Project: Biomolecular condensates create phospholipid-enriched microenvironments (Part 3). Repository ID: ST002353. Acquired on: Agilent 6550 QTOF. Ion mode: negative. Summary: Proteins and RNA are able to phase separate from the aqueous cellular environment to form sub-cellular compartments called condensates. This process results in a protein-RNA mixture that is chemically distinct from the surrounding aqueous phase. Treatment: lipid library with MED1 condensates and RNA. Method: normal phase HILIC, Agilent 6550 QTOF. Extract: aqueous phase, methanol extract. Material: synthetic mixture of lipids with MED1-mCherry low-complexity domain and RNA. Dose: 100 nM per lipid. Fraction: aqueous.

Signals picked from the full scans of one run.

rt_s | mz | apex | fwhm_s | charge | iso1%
149 | 164.837 | 1.3e5 | 25 | - | -
150 | 497.168 | 1.5e6 | 24 | 1 | 27
150 | 276.138 | 8.2e4 | 6 | - | -
150 | 382.005 | 7.5e4 | 8 | 1 | 20
150 | 277.192 | 4.9e4 | 4 | - | -
151 | 469.136 | 1.1e5 | 24 | 1 | 29
151 | 511.182 | 9.5e4 | 24 | 1 | 31
151 | 213.012 | 8.3e4 | 81 | 2 | 23
151 | 431.221 | 4.3e4 | 49 | - | -
151 | 260.142 | 3.9e4 | 4 | - | -
152 | 483.152 | 3.6e5 | 25 | 1 | 27
152 | 311.154 | 2.2e5 | 4 | 1 | 18
155 | 427.031 | 1.1e5 | 26 | 1 | 29
155 | 129.015 | 6.0e4 | 21 | - | -
156 | 127.017 | 1.6e5 | 20 | - | -
156 | 365.221 | 1.1e5 | 5 | - | -
156 | 505.133 | 4.8e4 | 24 | - | -
157 | 335.047 | 1.3e5 | 15 | - | -
157 | 413.073 | 5.5e4 | 16 | - | -
157 | 192.894 | 4.9e4 | 11 | - | -
157 | 495.151 | 4.4e4 | 18 | - | -
158 | 184.008 | 3.1e5 | 15 | - | -
158 | 447.134 | 2.0e5 | 15 | 1 | 20
158 | 421.065 | 6.5e4 | 16 | - | -
158 | 427.088 | 4.7e4 | 18 | - | -
159 | 184.995 | 1.6e6 | 7 | 1 | 6
159 | 192.052 | 4.9e5 | 6 | - | -
159 | 286.969 | 2.8e5 | 12 | 1 | 12
159 | 166.985 | 1.5e5 | 7 | - | -
159 | 91.040 | 1.4e5 | 15 | - | -
159 | 154.018 | 8.1e4 | 16 | - | -
159 | 184.037 | 8.0e4 | 13 | - | -
159 | 293.177 | 7.0e4 | 51 | - | -
159 | 399.057 | 6.9e4 | 15 | - | -
159 | 182.981 | 6.7e4 | 11 | - | -
159 | 133.087 | 6.5e4 | 7 | - | -
159 | 385.041 | 6.3e4 | 11 | - | -
159 | 173.057 | 6.3e4 | 7 | - | -
159 | 170.082 | 6.2e4 | 30 | - | -
159 | 290.099 | 6.1e4 | 9 | - | -
159 | 228.029 | 6.0e4 | 6 | - | -
159 | 121.033 | 5.6e4 | 7 | - | -
159 | 163.025 | 5.2e4 | 14 | - | -
159 | 345.149 | 5.0e4 | 28 | - | -
159 | 226.040 | 4.9e4 | 16 | - | -
159 | 205.072 | 4.8e4 | 7 | - | -
160 | 403.067 | 1.1e6 | 7 | 1 | 14
160 | 417.081 | 3.5e5 | 4 | - | -
160 | 134.895 | 3.0e5 | 49 | - | -
160 | 124.992 | 2.0e5 | 16 | - | -
160 | 155.866 | 1.4e5 | 57 | - | -
160 | 387.071 | 1.3e5 | 4 | - | -
160 | 739.224 | 1.3e5 | 5 | - | -
160 | 277.056 | 1.2e5 | 14 | - | -
160 | 136.892 | 1.1e5 | 48 | - | -
160 | 94.981 | 8.5e4 | 6 | - | -
160 | 863.255 | 8.1e4 | 5 | - | -
160 | 328.981 | 6.0e4 | 16 | - | -
160 | 117.997 | 4.1e4 | 5 | - | -
161 | 444.092 | 2.5e5 | 5 | - | -
161 | 138.985 | 2.3e5 | 6 | - | -
161 | 188.982 | 1.9e5 | 7 | - | -
161 | 230.964 | 1.7e5 | 9 | - | -
161 | 220.988 | 1.1e5 | 6 | - | -
161 | 163.987 | 6.6e4 | 10 | - | -
161 | 253.000 | 6.4e4 | 49 | - | -
161 | 270.986 | 6.4e4 | 5 | - | -
161 | 238.980 | 5.6e4 | 5 | - | -
161 | 171.043 | 5.3e4 | 10 | - | -
161 | 302.994 | 4.5e4 | 6 | - | -
161 | 621.068 | 4.0e4 | 4 | - | -
162 | 789.257 | 3.1e5 | 12 | 1 | 37
162 | 579.059 | 1.7e5 | 5 | - | -
162 | 142.982 | 1.0e5 | 5 | - | -
162 | 199.026 | 8.9e4 | 5 | - | -
162 | 775.241 | 7.7e4 | 13 | - | -
162 | 206.032 | 6.0e4 | 4 | - | -
162 | 213.040 | 4.4e4 | 5 | - | -
163 | 248.081 | 1.2e6 | 7 | 2 | 25
163 | 241.073 | 2.6e5 | 10 | 2 | 28
163 | 249.080 | 1.5e5 | 15 | - | -
163 | 234.064 | 9.2e4 | 9 | - | -
163 | 255.088 | 8.6e4 | 14 | - | -
163 | 151.061 | 4.1e4 | 8 | - | -
164 | 636.089 | 8.3e4 | 156 | - | -
164 | 332.174 | 6.3e4 | 75 | - | -
166 | 417.072 | 9.1e4 | 126 | - | -
166 | 130.957 | 8.1e4 | 36 | - | -
167 | 637.092 | 1.4e5 | 167 | 1 | 27
167 | 119.035 | 1.3e5 | 19 | - | -
167 | 184.976 | 4.9e4 | 13 | - | -
167 | 658.066 | 4.2e4 | 81 | - | -
172 | 89.025 | 6.1e5 | 21 | - | -
178 | 391.008 | 3.6e5 | 183 | 1 | 26
178 | 424.062 | 5.0e4 | 16 | - | -
179 | 402.083 | 1.6e6 | 16 | 1 | 14
179 | 135.030 | 5.2e4 | 20 | - | -
179 | 414.082 | 5.2e4 | 20 | - | -
180 | 61.988 | 7.3e4 | 197 | - | -
181 | 109.992 | 2.3e5 | 17 | - | -
183 | 137.036 | 1.5e5 | 16 | - | -
195 | 103.004 | 9.9e4 | 18 | - | -
198 | 118.993 | 3.9e4 | 212 | - | -
199 | 200.987 | 3.9e4 | 10 | - | -
201 | 68.996 | 7.9e4 | 409 | - | -
202 | 194.906 | 4.4e4 | 126 | - | -
203 | 347.003 | 8.5e4 | 118 | - | -
204 | 315.041 | 2.3e5 | 161 | - | -
204 | 162.983 | 7.2e4 | 344 | - | -
205 | 105.019 | 1.1e5 | 18 | - | -
205 | 639.092 | 1.0e5 | 143 | 1 | 29
210 | 182.997 | 4.5e4 | 13 | - | -
218 | 344.998 | 3.8e5 | 164 | 1 | 21
223 | 248.974 | 1.4e6 | 282 | - | -
226 | 343.995 | 2.8e6 | 157 | - | -
226 | 342.000 | 1.7e5 | 163 | - | -
230 | 94.991 | 4.0e5 | 19 | - | -
231 | 168.984 | 7.3e4 | 12 | - | -
234 | 182.998 | 4.2e4 | 8 | - | -
235 | 253.038 | 4.6e4 | 11 | - | -
237 | 194.991 | 5.0e4 | 198 | - | -
239 | 232.980 | 7.3e4 | 15 | - | -
240 | 289.285 | 5.6e4 | 30 | - | -
243 | 125.001 | 1.7e6 | 16 | 1 | 2
251 | 102.020 | 6.4e4 | 14 | - | -
255 | 292.087 | 6.3e6 | 299 | 1 | 18
259 | 405.027 | 1.5e5 | 33 | - | -
259 | 247.093 | 1.2e5 | 321 | - | -
259 | 114.934 | 5.8e4 | 35 | - | -
260 | 273.073 | 9.5e4 | 301 | - | -
260 | 197.022 | 4.0e4 | 10 | - | -
261 | 112.937 | 5.2e5 | 32 | - | -
262 | 291.087 | 2.5e7 | 343 | - | -
263 | 116.929 | 1.7e5 | 135 | - | -
268 | 187.073 | 4.6e4 | 172 | - | -
269 | 112.986 | 4.3e5 | 426 | - | -
275 | 165.040 | 4.3e4 | 9 | - | -
279 | 144.993 | 1.1e5 | 345 | - | -
280 | 486.139 | 2.8e5 | 18 | 1 | 20
281 | 194.050 | 7.4e5 | 17 | 1 | 8
282 | 167.002 | 1.5e5 | 25 | - | -
286 | 146.042 | 4.9e4 | 132 | - | -
288 | 290.099 | 5.7e4 | 130 | - | -
291 | 123.044 | 2.3e5 | 179 | - | -
291 | 145.540 | 1.7e5 | 176 | - | -
293 | 145.039 | 1.8e6 | 170 | - | -
296 | 152.987 | 4.2e6 | 26 | - | -
296 | 379.252 | 4.7e4 | 143 | - | -
296 | 80.965 | 4.7e4 | 23 | - | -
297 | 182.997 | 1.7e5 | 28 | - | -
299 | 153.990 | 1.6e5 | 27 | - | -
300 | 445.077 | 4.3e5 | 25 | 1 | 16
300 | 154.984 | 1.8e5 | 28 | - | -
319 | 289.283 | 4.1e4 | 15 | - | -
325 | 351.220 | 4.2e4 | 125 | - | -
335 | 138.971 | 1.3e5 | 19 | - | -
340 | 341.109 | 1.2e5 | 18 | - | -
340 | 167.002 | 1.2e5 | 18 | - | -
352 | 128.036 | 1.5e5 | 17 | - | -
354 | 152.987 | 3.8e6 | 18 | 1 | 4
354 | 445.077 | 4.8e5 | 17 | 1 | 16
354 | 405.027 | 1.1e5 | 56 | - | -
355 | 182.997 | 1.6e5 | 21 | - | -
355 | 80.965 | 4.0e4 | 15 | - | -
365 | 112.937 | 2.7e5 | 62 | - | -
377 | 289.275 | 4.1e4 | 11 | - | -
383 | 138.971 | 1.8e5 | 16 | - | -
383 | 94.981 | 4.1e4 | 21 | - | -
386 | 208.065 | 8.6e4 | 8 | - | -
393 | 389.050 | 1.5e5 | 76 | - | -
394 | 128.036 | 1.3e5 | 15 | - | -
395 | 289.279 | 4.2e4 | 10 | - | -
398 | 241.108 | 7.1e4 | 201 | - | -
410 | 289.278 | 4.5e4 | 22 | - | -
414 | 291.149 | 2.2e6 | 89 | - | -
415 | 605.155 | 4.0e5 | 291 | - | -
419 | 606.158 | 9.8e4 | 291 | - | -
424 | 919.227 | 5.9e4 | 104 | - | -
439 | 335.048 | 3.9e6 | 14 | 1 | 11
439 | 315.042 | 9.9e5 | 20 | 1 | 12
439 | 649.118 | 6.7e4 | 17 | - | -
439 | 117.030 | 6.6e4 | 17 | - | -
439 | 607.136 | 4.8e4 | 23 | - | -
439 | 627.137 | 4.7e4 | 66 | - | -
440 | 161.021 | 5.1e5 | 17 | 1 | 5
440 | 73.041 | 4.3e4 | 12 | - | -
450 | 201.113 | 7.0e4 | 12 | - | -
450 | 164.072 | 4.1e4 | 8 | - | -
455 | 369.060 | 2.4e5 | 124 | - | -
455 | 352.051 | 4.6e4 | 123 | - | -
456 | 333.039 | 6.2e4 | 127 | - | -
459 | 351.050 | 2.7e5 | 124 | - | -
459 | 180.067 | 6.6e4 | 10 | - | -
462 | 370.062 | 4.4e4 | 110 | - | -
464 | 147.030 | 1.6e5 | 9 | - | -
464 | 551.067 | 7.3e4 | 12 | - | -
465 | 258.979 | 4.7e4 | 9 | - | -
467 | 146.010 | 1.2e5 | 13 | - | -
469 | 171.067 | 6.2e5 | 12 | 1 | 11
469 | 127.076 | 6.6e4 | 12 | - | -
472 | 187.062 | 1.0e5 | 16 | - | -
472 | 143.072 | 4.5e4 | 15 | - | -
476 | 192.088 | 4.2e5 | 10 | - | -
476 | 193.087 | 6.6e4 | 113 | - | -
477 | 130.088 | 6.6e4 | 9 | - | -
479 | 188.020 | 5.6e4 | 21 | - | -
479 | 203.030 | 4.3e4 | 23 | - | -
483 | 248.081 | 1.1e5 | 52 | 2 | 32
485 | 313.065 | 2.8e5 | 148 | - | -
485 | 373.009 | 9.4e4 | 30 | - | -
485 | 356.007 | 7.8e4 | 20 | - | -
485 | 205.072 | 4.1e4 | 23 | - | -
486 | 389.005 | 6.0e5 | 17 | 1 | 14
486 | 187.098 | 2.2e5 | 9 | - | -
486 | 203.056 | 4.4e4 | 22 | - | -
487 | 170.082 | 1.2e5 | 57 | - | -
487 | 161.045 | 7.7e4 | 19 | - | -
489 | 130.945 | 8.1e4 | 305 | - | -
489 | 236.078 | 4.0e4 | 8 | - | -
490 | 227.140 | 5.8e4 | 9 | - | -
490 | 163.025 | 5.4e4 | 31 | - | -
490 | 100.934 | 5.3e4 | 211 | - | -
490 | 130.088 | 4.9e4 | 9 | - | -
491 | 115.921 | 1.0e5 | 301 | - | -
492 | 174.041 | 1.4e6 | 13 | 1 | 6
492 | 156.030 | 4.9e4 | 17 | - | -
493 | 130.051 | 5.9e4 | 14 | - | -
494 | 160.026 | 1.5e6 | 13 | - | -
494 | 117.020 | 2.5e5 | 9 | - | -
495 | 116.035 | 8.8e4 | 14 | - | -
496 | 171.067 | 8.2e5 | 20 | 1 | 9
496 | 127.076 | 8.4e4 | 21 | - | -
496 | 352.216 | 3.9e4 | 111 | - | -
497 | 191.056 | 4.9e4 | 12 | - | -
497 | 336.898 | 3.9e4 | 29 | - | -
499 | 379.252 | 7.1e4 | 126 | 1 | 26
499 | 277.181 | 6.0e4 | 137 | - | -
501 | 319.115 | 4.6e5 | 15 | 1 | 14
501 | 236.988 | 2.1e5 | 11 | 1 | 13
501 | 115.004 | 1.3e5 | 12 | - | -
501 | 235.992 | 6.4e4 | 12 | - | -
501 | 293.891 | 6.1e4 | 38 | - | -
501 | 314.966 | 4.0e4 | 11 | - | -
502 | 133.015 | 3.4e6 | 10 | 1 | 4
502 | 283.264 | 2.9e5 | 299 | - | -
502 | 351.220 | 6.1e4 | 125 | - | -
502 | 294.890 | 5.2e4 | 36 | - | -
502 | 141.017 | 5.1e4 | 148 | - | -
502 | 483.136 | 5.0e4 | 23 | 1 | 31
502 | 171.139 | 4.0e4 | 66 | - | -
503 | 370.868 | 8.8e4 | 24 | - | -
503 | 208.935 | 3.9e4 | 23 | - | -
504 | 272.089 | 4.6e5 | 14 | 1 | 13
504 | 176.057 | 1.3e5 | 12 | - | -
505 | 88.988 | 3.5e5 | 10 | - | -
505 | 147.030 | 1.5e5 | 6 | - | -
505 | 288.950 | 1.0e5 | 9 | 1 | 17
505 | 136.992 | 6.7e4 | 8 | - | -
506 | 171.911 | 6.1e4 | 22 | - | -
506 | 204.015 | 4.6e4 | 6 | - | -
506 | 209.014 | 4.3e4 | 10 | - | -
507 | 190.036 | 6.2e5 | 6 | 1 | 8
508 | 389.051 | 2.6e6 | 9 | 1 | 12
508 | 324.022 | 4.8e4 | 14 | 2 | 30
509 | 323.022 | 2.0e5 | 14 | 2 | 35
509 | 467.026 | 7.2e4 | 17 | 1 | 25
509 | 215.013 | 7.1e4 | 18 | 3 | 32
509 | 449.017 | 4.6e4 | 20 | 1 | 29
510 | 288.003 | 1.4e5 | 9 | 1 | 15
512 | 216.909 | 8.3e4 | 15 | - | -
513 | 194.928 | 1.6e6 | 13 | - | -
513 | 254.897 | 9.3e4 | 4 | - | -
513 | 234.158 | 4.7e4 | 206 | - | -
514 | 196.925 | 1.2e5 | 15 | - | -
514 | 236.884 | 6.3e4 | 11 | - | -
515 | 96.961 | 5.0e6 | 45 | - | -
515 | 370.055 | 5.7e4 | 18 | - | -
515 | 97.961 | 3.9e4 | 32 | - | -
516 | 60.017 | 5.3e4 | 293 | - | -
517 | 233.155 | 2.7e5 | 233 | - | -
518 | 1033.988 | 5.6e5 | 403 | 1 | 23
518 | 176.935 | 3.1e5 | 49 | 1 | 4
518 | 175.938 | 2.3e5 | 49 | - | -
519 | 223.134 | 3.5e5 | 174 | 1 | 15
519 | 98.957 | 2.0e5 | 45 | - | -
519 | 173.082 | 8.4e4 | 11 | - | -
519 | 178.072 | 8.3e4 | 15 | 1 | 12
520 | 174.938 | 4.2e6 | 48 | - | -
520 | 196.976 | 1.1e5 | 10 | - | -
520 | 239.129 | 8.1e4 | 310 | - | -
520 | 269.248 | 6.0e4 | 279 | - | -
520 | 284.267 | 5.3e4 | 294 | - | -
520 | 241.217 | 4.8e4 | 277 | 1 | 22
520 | 116.072 | 4.4e4 | 8 | - | -
521 | 59.014 | 2.4e6 | 277 | - | -
521 | 255.233 | 2.6e5 | 293 | 1 | 20
522 | 329.029 | 1.7e5 | 10 | 1 | 14
523 | 231.062 | 5.7e4 | 11 | - | -
524 | 227.201 | 8.5e4 | 290 | - | -
525 | 232.925 | 8.1e5 | 107 | - | -
525 | 292.946 | 1.9e5 | 108 | 1 | 18
525 | 270.925 | 1.3e5 | 55 | - | -
525 | 233.924 | 1.3e5 | 108 | - | -
525 | 331.041 | 4.3e4 | 12 | - | -
526 | 234.922 | 1.2e5 | 109 | - | -
529 | 438.012 | 2.0e5 | 12 | 1 | 19
530 | 360.036 | 6.8e6 | 12 | 1 | 9
530 | 420.002 | 1.4e5 | 12 | 1 | 19
530 | 276.047 | 4.5e4 | 16 | - | -
530 | 363.033 | 4.1e4 | 13 | - | -
532 | 243.087 | 1.4e5 | 9 | 1 | 14
532 | 525.142 | 7.2e4 | 9 | 1 | 23
532 | 284.049 | 5.8e4 | 13 | - | -
533 | 262.069 | 1.1e7 | 14 | 1 | 9
533 | 218.079 | 3.6e5 | 15 | 1 | 9
533 | 340.045 | 1.4e5 | 14 | 1 | 20
533 | 322.035 | 1.2e5 | 14 | - | -
533 | 187.072 | 7.1e4 | 15 | - | -
536 | 460.017 | 5.8e4 | 13 | 1 | 39
537 | 243.062 | 5.8e4 | 8 | - | -
538 | 159.066 | 5.2e4 | 15 | - | -
539 | 132.031 | 6.2e5 | 16 | 1 | 6
539 | 88.040 | 4.3e4 | 14 | - | -
541 | 203.068 | 1.5e5 | 13 | - | -
542 | 251.129 | 5.1e4 | 269 | - | -
543 | 118.051 | 5.0e4 | 11 | - | -
544 | 99.009 | 5.3e4 | 202 | - | -
544 | 252.015 | 4.9e4 | 52 | - | -
545 | 352.997 | 7.8e5 | 11 | 1 | 13
545 | 252.915 | 4.3e5 | 55 | - | -
545 | 356.993 | 3.1e5 | 11 | 1 | 13
545 | 175.995 | 4.9e4 | 10 | - | -
545 | 374.981 | 4.8e4 | 10 | - | -
546 | 131.035 | 8.4e4 | 36 | - | -
546 | 253.914 | 4.8e4 | 56 | - | -
547 | 229.071 | 9.6e4 | 8 | 1 | 13
547 | 229.047 | 9.0e4 | 9 | - | -
549 | 145.050 | 9.5e4 | 8 | - | -
552 | 389.006 | 7.6e4 | 31 | - | -
553 | 370.984 | 5.4e4 | 13 | - | -
553 | 639.091 | 5.1e4 | 8 | 1 | 31
553 | 351.049 | 4.0e4 | 23 | - | -
554 | 347.003 | 2.8e6 | 10 | 1 | 14
554 | 172.999 | 3.7e5 | 11 | 2 | 15
554 | 350.998 | 1.5e5 | 11 | - | -
554 | 173.996 | 1.5e5 | 11 | 2 | 17
554 | 695.013 | 1.2e5 | 8 | 1 | 31
554 | 716.996 | 4.4e4 | 10 | 1 | 39
555 | 368.987 | 1.2e5 | 12 | - | -
555 | 186.974 | 4.4e4 | 155 | - | -
556 | 335.048 | 7.8e5 | 23 | 1 | 12
556 | 172.958 | 2.5e5 | 134 | - | -
557 | 343.995 | 1.8e6 | 22 | 1 | 14
557 | 340.001 | 2.6e5 | 20 | 1 | 27
557 | 542.950 | 8.5e4 | 14 | 1 | 27
557 | 248.080 | 4.6e4 | 44 | - | -
558 | 315.042 | 6.3e5 | 25 | 1 | 13
558 | 373.009 | 6.0e4 | 31 | 1 | 25
558 | 247.057 | 4.7e4 | 12 | - | -
559 | 336.898 | 7.1e4 | 11 | 1 | 24
560 | 243.088 | 1.4e6 | 7 | 1 | 12
560 | 319.115 | 8.9e5 | 20 | 1 | 14
560 | 155.002 | 3.5e5 | 306 | - | -
560 | 292.892 | 3.0e5 | 50 | - | -
560 | 310.902 | 2.6e5 | 50 | - | -
560 | 246.940 | 1.5e5 | 91 | - | -
560 | 241.144 | 1.1e5 | 205 | - | -
560 | 185.082 | 8.3e4 | 130 | 1 | 13
560 | 370.869 | 8.0e4 | 10 | 1 | 24
560 | 272.089 | 6.9e4 | 29 | - | -
560 | 194.906 | 6.2e4 | 37 | - | -
560 | 116.928 | 5.4e4 | 130 | - | -
560 | 311.901 | 5.3e4 | 49 | - | -
560 | 312.900 | 4.7e4 | 49 | - | -
560 | 345.040 | 4.0e4 | 5 | - | -
561 | 291.084 | 3.9e6 | 29 | 1 | 10
561 | 309.171 | 6.3e5 | 49 | 1 | 20
561 | 293.176 | 2.2e5 | 35 | 1 | 21
561 | 157.062 | 1.8e5 | 9 | 1 | 8
561 | 170.082 | 1.4e5 | 11 | - | -
561 | 174.041 | 1.3e5 | 36 | - | -
561 | 323.187 | 9.5e4 | 107 | 1 | 25
561 | 483.135 | 8.5e4 | 9 | 1 | 29
561 | 405.158 | 8.1e4 | 31 | 1 | 26
561 | 331.027 | 7.8e4 | 7 | - | -
562 | 132.031 | 5.1e5 | 9 | - | -
562 | 278.001 | 7.7e4 | 7 | - | -
562 | 208.935 | 5.7e4 | 7 | - | -
563 | 229.072 | 2.2e5 | 7 | - | -
563 | 104.035 | 1.7e5 | 10 | - | -
563 | 330.094 | 1.5e5 | 11 | 1 | 17
563 | 411.053 | 4.8e4 | 5 | - | -
564 | 237.092 | 2.2e5 | 7 | - | -
564 | 453.998 | 1.7e5 | 8 | 1 | 23
566 | 289.115 | 1.5e5 | 9 | - | -
566 | 351.998 | 1.2e5 | 10 | - | -
566 | 543.197 | 4.0e4 | 5 | - | -
568 | 664.116 | 7.2e4 | 19 | - | -
569 | 383.076 | 2.9e5 | 25 | 1 | 18
569 | 327.081 | 1.3e5 | 23 | - | -
